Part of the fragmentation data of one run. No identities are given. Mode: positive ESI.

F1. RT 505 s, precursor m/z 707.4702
707.467:100,494.582:9,704.338:7,704.517:7,335.129:7,119.081:6,313.271:6,403.484:6,670.451:6,409.329:6,398.463:5,332.935:5,691.573:5,247.108:5

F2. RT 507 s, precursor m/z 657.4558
657.455:100,335.131:1,229.069:1,551.398:1,185.036:1,653.476:1,309.731:1,372.174:1,377.155:1,336.143:1,151.113:1,341.215:1,467.185:1,641.418:1

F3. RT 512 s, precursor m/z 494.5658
494.562:100,226.949:19,288.923:11,154.004:9,476.818:8,305.142:8,379.160:8,492.382:7,492.500:7,137.050:7,365.195:7,241.168:7,321.187:7,477.357:7

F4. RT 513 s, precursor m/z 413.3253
413.324:100,397.260:15,350.901:12,381.357:11,393.732:11,191.109:11,328.141:11,392.250:11,97.027:10,122.055:10,400.312:10,410.248:10,357.207:9,169.970:9

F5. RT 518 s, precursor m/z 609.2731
609.271:100,411.362:16,393.346:14,606.385:12,606.418:11,429.377:11,532.235:9,476.215:8,279.191:8,185.133:8,590.480:8,559.233:7,191.054:7,447.389:7

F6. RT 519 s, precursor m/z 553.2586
553.257:100,551.462:9,487.380:6,412.319:5,551.353:5,250.098:5,516.237:5,208.177:5,224.086:5,325.259:5,528.624:5,150.836:5,334.713:5,142.936:5

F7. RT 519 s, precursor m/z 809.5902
809.591:100,734.462:8,313.300:8,451.276:8,458.292:7,805.442:7,410.829:6,164.917:6,249.123:6,463.197:6,189.125:6,223.152:6,375.263:6,441.249:6

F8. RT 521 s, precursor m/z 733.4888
733.485:100,527.156:3,686.389:2,633.258:2,600.785:2,322.087:2,297.033:2,704.541:2,229.066:2,627.427:2,729.960:2,730.428:2,203.046:2,269.229:2

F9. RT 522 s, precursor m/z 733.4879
733.485:100,335.135:2,226.952:1,229.070:1,417.395:1,688.269:1,627.414:1,466.196:1,722.269:1,731.469:1,388.153:1,636.261:1,293.156:1,405.177:1

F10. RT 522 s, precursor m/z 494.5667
494.565:100,382.971:10,458.795:9,362.936:8,355.704:7,251.223:7,294.162:7,193.001:7,226.953:6,161.133:6,221.920:6,328.227:6,410.225:6,462.439:6

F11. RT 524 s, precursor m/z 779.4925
779.492:100,469.279:20,777.481:8,470.280:6,551.289:5,333.202:5,105.086:4,361.201:4,393.259:4,682.415:4,303.079:3,765.357:3,143.087:3,175.004:3

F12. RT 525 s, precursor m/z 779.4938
779.489:100,469.276:16,777.484:5,333.198:4,226.948:4,313.267:4,551.281:4,777.571:3,322.205:3,488.858:3,325.212:3,668.403:3,777.336:3,599.421:3

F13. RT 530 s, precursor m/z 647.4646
645.454:100,647.464:22,325.676:9,540.409:8,627.467:8,310.870:8,231.085:7,501.440:7,257.157:7,491.432:7,538.213:7,273.152:7,343.262:7,473.188:7

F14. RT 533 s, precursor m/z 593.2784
593.278:100,533.253:24,576.489:14,577.500:11,557.456:9,431.179:9,591.414:9,534.261:8,561.252:8,276.230:7,446.199:7,461.234:7,460.219:7,443.229:6

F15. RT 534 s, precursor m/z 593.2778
593.275:100,533.254:13,534.259:6,591.426:5,576.497:5,461.231:4,505.221:3,460.231:3,191.139:2,540.445:2,268.263:2,339.299:2,565.278:2,578.497:2

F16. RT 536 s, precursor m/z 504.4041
504.403:100,502.387:7,142.939:6,219.118:6,501.294:5,499.356:4,501.774:4,155.189:4,201.131:4,164.917:4,477.414:3,501.350:3,168.086:3,353.399:3

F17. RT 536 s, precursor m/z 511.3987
511.396:100,475.281:10,355.711:10,509.591:9,129.071:8,258.278:8,159.128:7,467.098:7,283.343:7,286.306:7,387.216:7,501.333:7,254.264:6,453.257:6

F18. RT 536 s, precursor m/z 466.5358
466.535:100,186.074:11,283.092:11,446.713:11,190.144:10,204.017:10,187.042:10,95.088:9,111.120:9,177.088:9,271.214:9,137.132:9,374.704:8,189.045:8

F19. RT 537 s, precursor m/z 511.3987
511.398:100,509.589:7,508.580:5,493.403:3,109.104:3,144.065:3,422.865:3,129.053:3,151.144:3,499.810:3,481.663:3,107.083:2,476.866:2,236.144:2

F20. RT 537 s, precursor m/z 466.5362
466.533:100,242.283:11,464.412:8,313.247:7,351.173:7,160.926:7,302.159:6,316.114:6,435.349:6,396.229:6,463.026:6,464.277:6,464.307:6,135.058:6

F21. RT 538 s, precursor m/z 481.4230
481.423:100,464.411:21,208.206:8,413.322:6,209.207:6,95.090:5,479.384:5,236.199:5,442.123:5,233.150:5,414.368:5,180.077:5,226.207:5,463.390:5

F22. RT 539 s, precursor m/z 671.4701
671.468:100,563.306:10,493.419:9,155.035:8,496.776:8,635.363:8,669.450:8,135.119:8,534.295:8,313.270:7,208.129:7,262.150:7,283.123:7,355.145:7

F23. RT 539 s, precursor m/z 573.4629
573.458:100,499.508:7,488.577:7,272.245:6,540.871:6,148.055:6,569.855:6,433.872:5,439.779:5,471.367:5,266.847:5,263.199:5,278.215:5,226.959:5

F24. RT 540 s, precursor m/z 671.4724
671.467:100,669.483:12,556.404:8,615.918:6,226.948:5,278.155:5,422.272:5,669.404:5,303.233:5,668.423:5,322.112:5,539.417:5,655.492:5,536.399:5

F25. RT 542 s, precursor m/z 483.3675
483.365:100,481.422:49,480.548:7,464.411:7,442.093:5,481.550:4,405.371:4,215.977:4,481.494:3,370.712:3,257.128:3,464.371:3,481.296:3,480.851:3

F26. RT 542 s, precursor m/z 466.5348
466.533:100,133.102:15,401.307:10,249.151:8,283.129:8,264.106:7,375.182:7,407.395:6,207.153:6,291.179:6,336.766:6,399.301:6,415.270:6,179.189:6

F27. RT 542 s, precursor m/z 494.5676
494.564:100,476.325:13,260.234:10,397.359:9,430.357:8,377.804:8,492.561:8,123.120:7,295.214:7,474.227:7,270.323:7,94.019:6,434.717:6,109.104:6

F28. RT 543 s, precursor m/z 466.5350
466.532:100,242.285:13,133.086:10,401.301:10,213.230:8,427.305:6,189.053:6,214.251:6,414.751:6,167.148:6,421.127:6,335.212:5,289.280:5,421.356:5

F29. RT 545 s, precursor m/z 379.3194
379.318:100,145.944:11,313.214:10,331.214:8,301.244:7,346.704:7,118.062:7,121.109:7,301.211:7,310.842:7,214.135:6,365.340:6,339.258:6,363.311:6

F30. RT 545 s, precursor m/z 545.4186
545.417:100,528.445:5,286.956:4,379.322:4,191.012:4,323.230:4,519.303:4,431.185:4,149.062:4,111.076:3,245.159:3,250.183:3,489.373:3,294.220:3

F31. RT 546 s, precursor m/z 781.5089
781.510:100,469.277:31,779.484:24,778.473:13,133.068:12,777.472:11,335.214:10,470.271:9,701.454:9,549.268:9,337.110:9,777.581:9,289.921:8,553.310:8

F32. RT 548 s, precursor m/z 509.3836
509.382:100,507.309:39,226.953:9,507.210:8,186.083:7,430.694:7,494.406:6,189.122:6,251.198:6,459.197:6,490.422:6,161.126:5,355.306:5,110.032:5

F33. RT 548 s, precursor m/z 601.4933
601.487:100,353.280:10,91.058:10,133.063:10,365.283:9,498.918:9,520.288:9,192.951:9,217.157:9,586.466:9,308.286:8,599.340:8,130.079:8,160.067:8

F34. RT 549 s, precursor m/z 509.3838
509.381:100,507.307:26,226.951:4,176.971:4,95.090:3,356.729:3,278.191:3,177.117:3,337.092:3,291.231:3,249.158:3,392.191:3,226.974:3,475.229:3

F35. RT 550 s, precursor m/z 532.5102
507.275:100,435.253:70,433.199:62,447.218:59,508.279:55,436.264:55,434.245:45,530.382:35,461.237:35,448.219:32,506.238:26,517.264:26,518.274:25,463.277:24

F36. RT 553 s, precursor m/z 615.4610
615.458:100,613.418:17,613.458:9,371.091:8,295.214:7,597.491:7,495.317:7,596.450:7,441.257:7,466.518:7,470.304:7,578.865:6,598.456:6,274.209:6

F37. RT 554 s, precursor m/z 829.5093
829.510:100,333.202:22,371.166:21,243.085:19,742.460:18,811.502:15,523.255:15,661.389:15,592.319:14,519.287:14,267.953:13,383.174:13,497.313:13,619.352:11

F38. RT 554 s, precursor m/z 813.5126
813.512:100,811.539:19,534.829:14,810.537:14,635.438:12,535.287:12,135.123:11,520.297:10,385.108:10,313.276:10,536.288:10,255.159:10,811.493:10,519.439:10

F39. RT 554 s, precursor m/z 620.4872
620.486:100,618.464:18,602.471:15,294.244:12,603.482:12,477.719:10,135.084:10,189.052:9,280.213:9,544.163:9,554.303:9,556.845:9,600.497:8,188.154:8

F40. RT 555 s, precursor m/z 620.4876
620.487:100,618.470:15,618.426:14,617.436:10,406.308:8,313.272:8,617.512:8,256.854:7,141.054:7,196.093:7,299.326:7,602.468:7,589.902:7,490.232:7

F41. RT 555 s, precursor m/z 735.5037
735.502:100,444.248:6,494.565:6,439.295:5,272.166:5,439.324:5,731.552:5,264.243:4,534.958:4,733.398:4,692.925:4,445.142:4,554.903:4,589.426:4

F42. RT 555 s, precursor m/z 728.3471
710.334:100,711.339:49,728.343:48,501.223:31,634.315:23,651.318:22,635.319:18,421.242:17,625.329:17,502.239:16,636.322:14,638.739:13,712.345:13,713.468:13

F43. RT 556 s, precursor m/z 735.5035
735.501:100,461.241:4,570.432:4,714.477:4,633.293:4,731.479:4,733.392:3,727.010:3,732.481:3,384.207:3,386.254:3,508.322:3,733.499:3,414.245:3

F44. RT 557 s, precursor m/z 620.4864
620.485:100,618.453:18,280.147:11,555.372:11,318.202:11,617.428:11,244.063:11,564.820:11,378.962:10,264.278:10,585.068:10,162.942:9,250.158:9,132.082:9

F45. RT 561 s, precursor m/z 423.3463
423.345:100,220.933:11,408.374:10,402.221:8,325.040:7,383.181:7,385.174:7,387.431:7,147.122:6,389.051:6,123.082:6,177.127:6,313.208:6,338.869:6

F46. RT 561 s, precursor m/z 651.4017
615.423:100,651.395:82,616.423:34,450.312:21,617.429:13,135.114:13,337.256:12,604.451:11,390.293:10,504.336:9,649.444:8,306.314:8,447.908:8,249.148:7

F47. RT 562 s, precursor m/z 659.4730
659.471:100,513.402:6,514.403:4,546.372:4,553.402:4,407.250:4,234.071:4,138.054:3,335.126:3,162.062:3,494.320:3,237.157:3,521.321:3,555.441:3

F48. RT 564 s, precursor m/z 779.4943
779.492:100,469.274:9,762.490:9,761.484:8,541.295:7,611.366:7,373.113:6,301.090:6,612.380:6,644.376:5,555.309:4,777.474:4,641.389:4,693.418:4

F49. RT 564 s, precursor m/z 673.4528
673.452:100,671.282:4,335.149:4,182.191:3,229.070:3,349.195:3,670.489:3,671.476:3,192.015:3,459.226:3,187.110:3,562.288:3,403.856:2,315.191:2

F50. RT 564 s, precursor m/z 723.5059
561.450:100,285.239:46,562.454:37,659.475:31,259.208:27,563.454:18,241.193:17,483.342:15,559.432:15,161.130:14,705.504:14,719.505:14,687.494:14,166.087:13

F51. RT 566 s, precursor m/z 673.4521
673.451:100,600.346:10,670.469:9,584.322:8,613.414:7,671.476:7,669.462:7,229.073:7,663.870:5,623.196:5,317.119:5,335.121:5,667.337:5,327.161:5

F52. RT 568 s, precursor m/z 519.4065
142.940:100,285.241:72,516.410:59,505.427:55,93.074:54,486.392:52,519.403:46,475.224:44,143.938:43,303.191:43,469.377:42,105.072:42,223.199:42,237.099:42

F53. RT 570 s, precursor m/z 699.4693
699.465:100,430.910:12,158.960:9,639.441:8,697.379:7,569.398:7,388.329:7,679.478:6,697.508:6,226.953:6,679.535:6,97.099:6,424.902:6,577.405:6

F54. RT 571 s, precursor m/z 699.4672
699.465:100,226.951:4,430.913:4,553.405:4,696.379:4,128.071:3,498.894:3,566.880:3,651.412:3,589.312:3,438.265:3,422.751:3,682.496:3,354.234:3

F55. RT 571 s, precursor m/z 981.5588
981.555:100,705.342:20,679.323:14,534.263:13,495.264:12,706.353:12,767.397:12,711.919:11,400.189:11,502.421:11,131.087:10,430.925:9,696.444:9,521.323:9

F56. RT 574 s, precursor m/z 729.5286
729.528:100,726.479:19,727.488:18,521.327:11,637.461:10,682.484:10,685.437:10,295.211:8,550.443:8,660.468:8,724.350:8,171.043:8,536.542:7,659.512:7

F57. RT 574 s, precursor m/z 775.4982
775.492:100,313.274:14,469.265:13,736.479:10,733.441:9,333.192:9,350.236:8,447.121:8,362.913:8,435.178:8,385.784:8,375.270:8,391.284:8,568.372:8

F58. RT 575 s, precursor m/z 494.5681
494.566:100,492.547:3,226.948:3,491.432:3,239.040:2,384.269:2,492.355:2,270.324:2,255.229:2,466.466:2,492.873:2,435.224:2,149.149:2,313.268:2

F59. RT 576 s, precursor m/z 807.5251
807.518:100,805.503:23,333.197:19,496.292:19,497.307:10,387.138:10,500.343:9,651.377:8,677.414:8,759.453:8,580.347:8,357.090:8,551.564:8,567.310:8

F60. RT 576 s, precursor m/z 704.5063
556.454:100,149.057:75,704.496:37,557.459:36,302.231:36,284.221:26,668.485:21,238.217:21,285.226:21,220.214:19,266.213:18,121.101:15,254.251:15,539.439:14

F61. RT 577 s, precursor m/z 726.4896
726.488:100,637.479:5,393.270:5,638.474:5,709.454:5,578.443:5,562.457:4,723.480:4,465.274:4,589.305:4,724.440:4,285.236:3,521.321:3,561.429:3

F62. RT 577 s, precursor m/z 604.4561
604.453:100,406.297:17,376.279:15,306.239:14,280.226:13,436.310:12,390.301:10,503.353:10,337.259:9,385.366:9,159.016:9,154.048:9,95.084:8,175.086:8

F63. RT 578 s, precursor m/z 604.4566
604.455:100,436.301:10,602.471:8,602.418:6,378.257:6,522.328:6,313.275:6,590.487:5,145.048:5,408.305:5,587.455:5,553.347:5,586.491:5,570.444:4

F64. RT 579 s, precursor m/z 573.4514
573.448:100,571.436:15,105.072:13,475.442:13,437.411:11,222.115:10,554.026:10,264.278:10,281.187:10,514.335:10,121.103:9,249.189:9,202.168:9,275.196:9

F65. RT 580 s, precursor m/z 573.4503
573.447:100,559.440:8,109.102:6,527.252:6,571.449:6,226.959:6,557.474:6,252.164:6,129.069:6,161.098:5,212.150:5,272.225:5,570.849:5,196.953:5

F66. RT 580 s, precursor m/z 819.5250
819.524:100,497.309:20,313.277:13,346.200:8,506.175:8,129.060:8,691.029:7,817.569:6,161.090:6,383.368:6,475.326:6,664.393:6,342.164:5,779.724:5

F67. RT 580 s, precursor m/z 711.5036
711.503:100,708.969:12,690.367:12,708.453:7,226.946:6,606.435:6,708.397:6,708.361:5,709.372:5,341.756:5,401.408:5,602.337:5,644.400:5,544.394:5

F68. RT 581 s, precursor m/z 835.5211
835.518:100,789.478:17,497.308:16,707.433:14,832.527:11,790.476:8,708.437:6,498.310:6,817.504:5,748.468:5,831.520:5,313.275:4,185.043:4,717.457:3

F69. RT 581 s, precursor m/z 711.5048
711.501:100,691.393:7,606.442:5,709.465:5,690.367:4,617.317:4,709.380:4,264.123:4,607.521:4,226.956:4,276.236:4,590.361:4,708.369:3,410.329:3

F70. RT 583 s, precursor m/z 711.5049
711.501:100,335.132:5,708.516:4,442.874:4,441.345:4,226.951:4,434.979:3,144.086:3,548.450:3,664.378:3,691.364:3,258.182:3,377.197:3,572.809:3

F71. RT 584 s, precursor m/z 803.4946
803.487:100,675.362:41,801.479:29,676.373:28,801.526:26,757.447:25,800.452:25,494.585:21,226.949:21,495.571:20,494.556:19,786.464:18,237.096:18,759.222:18

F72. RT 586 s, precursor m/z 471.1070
471.106:100,172.116:19,468.544:12,116.054:7,288.036:5,469.383:5,454.421:5,467.527:4,468.442:4,455.438:4,286.027:4,468.404:4,271.221:4,401.799:3

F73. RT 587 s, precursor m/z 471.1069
471.103:100,468.411:51,468.538:23,172.115:22,469.411:17,469.330:13,116.056:11,287.034:9,217.204:8,469.252:8,244.293:7,288.017:7,418.249:7,268.019:7

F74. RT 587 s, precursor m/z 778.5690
313.274:100,602.535:69,314.277:26,282.278:25,566.513:25,584.526:25,603.545:23,300.289:19,255.173:18,264.269:15,617.478:14,776.508:14,618.474:13,213.165:13

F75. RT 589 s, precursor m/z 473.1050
471.106:100,473.104:71,172.114:31,471.336:22,470.413:12,128.147:11,471.476:11,456.381:9,246.138:9,183.216:9,227.198:8,226.959:8,248.759:8,173.115:7

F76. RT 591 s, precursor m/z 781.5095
781.505:100,602.535:30,779.493:18,693.416:18,606.506:16,603.537:13,282.279:11,313.272:11,768.561:10,584.524:10,778.566:9,588.501:9,779.579:8,763.493:8

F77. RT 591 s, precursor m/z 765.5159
765.510:100,469.275:25,537.305:12,470.280:9,518.466:5,522.605:5,538.305:5,585.456:4,319.229:4,285.237:4,211.203:3,174.846:3,604.458:3,762.457:3

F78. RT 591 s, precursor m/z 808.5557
808.545:100,203.053:43,640.400:38,185.041:35,432.339:26,610.428:22,348.292:21,313.264:19,201.034:17,805.494:16,295.117:15,418.326:15,376.297:15,313.125:14

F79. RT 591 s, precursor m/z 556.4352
556.432:100,153.081:8,530.336:8,142.937:7,453.731:7,258.207:6,304.236:6,554.836:6,104.976:6,525.220:6,136.929:6,292.230:6,372.365:6,554.353:6

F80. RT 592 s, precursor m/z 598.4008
598.397:100,167.086:8,240.062:8,193.161:8,595.915:8,330.325:7,595.398:7,177.114:7,266.187:7,123.078:7,254.143:7,417.728:7,590.399:7,163.110:7

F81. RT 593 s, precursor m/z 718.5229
570.470:100,149.056:96,571.476:50,284.220:36,682.499:30,718.531:28,302.234:27,266.211:26,701.505:23,552.457:20,238.212:19,248.202:19,256.224:17,700.514:16

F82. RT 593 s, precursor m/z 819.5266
819.521:100,497.301:28,817.495:25,105.076:12,345.197:11,207.113:11,267.185:11,328.137:10,564.474:9,206.058:8,428.202:8,414.768:8,213.163:8,778.462:8

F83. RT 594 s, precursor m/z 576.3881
576.384:100,573.441:20,158.960:12,574.398:12,147.119:11,518.822:9,193.160:9,131.096:9,307.280:9,181.155:8,324.319:8,358.762:8,439.774:8,365.138:8

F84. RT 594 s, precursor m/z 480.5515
480.550:100,478.541:15,264.126:10,475.758:10,121.116:8,392.896:8,105.070:8,477.329:8,371.671:8,464.507:5

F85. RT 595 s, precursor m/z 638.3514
638.350:100,610.352:11,517.258:8,475.245:5,611.355:4,461.233:4,462.238:3,518.264:3,447.222:3,105.068:3,596.339:3,620.476:3,636.482:3,635.428:3

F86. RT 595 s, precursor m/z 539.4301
539.426:100,520.511:12,264.270:7,536.607:7,537.615:5,537.415:4,502.490:3,536.971:3,433.930:3,503.489:3,521.432:3,521.506:3,504.312:3,196.060:2

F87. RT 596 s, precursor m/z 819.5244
819.518:100,497.312:20,494.560:19,498.315:17,585.318:14,345.198:11,332.256:10,242.930:10,775.459:10,159.118:9,168.076:9,175.123:9,509.332:9,565.306:9

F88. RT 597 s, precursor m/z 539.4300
539.427:100,264.269:22,520.511:18,537.622:15,521.508:14,536.618:9,356.793:7,265.269:6,453.372:6,135.116:6,262.247:6,522.523:5,129.052:5,137.127:5

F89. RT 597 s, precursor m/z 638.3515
638.349:100,610.354:9,595.309:9,434.249:7,461.233:7,475.248:7,362.920:7,91.065:6,430.948:6,462.248:6,456.360:6,220.011:5,240.161:5,517.258:5

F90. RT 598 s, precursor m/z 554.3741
554.371:100,552.481:10,200.970:10,158.973:9,518.328:9,538.822:9,159.121:9,283.226:9,510.339:9,263.260:9,543.384:9,272.238:9,454.241:8,509.265:8

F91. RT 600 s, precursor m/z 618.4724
618.470:100,390.296:17,450.321:13,421.317:12,420.307:10,392.282:8,150.065:8,336.255:6,374.261:6,313.270:5,320.262:5,404.315:5,451.322:5,154.038:5

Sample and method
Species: Cyanobacteria
MS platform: maXis
Preparation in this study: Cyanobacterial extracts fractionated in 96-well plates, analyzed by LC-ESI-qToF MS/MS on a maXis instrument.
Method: LC-ESI-qToF MS/MS, maXis
Data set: Cyanobacteria
Accession: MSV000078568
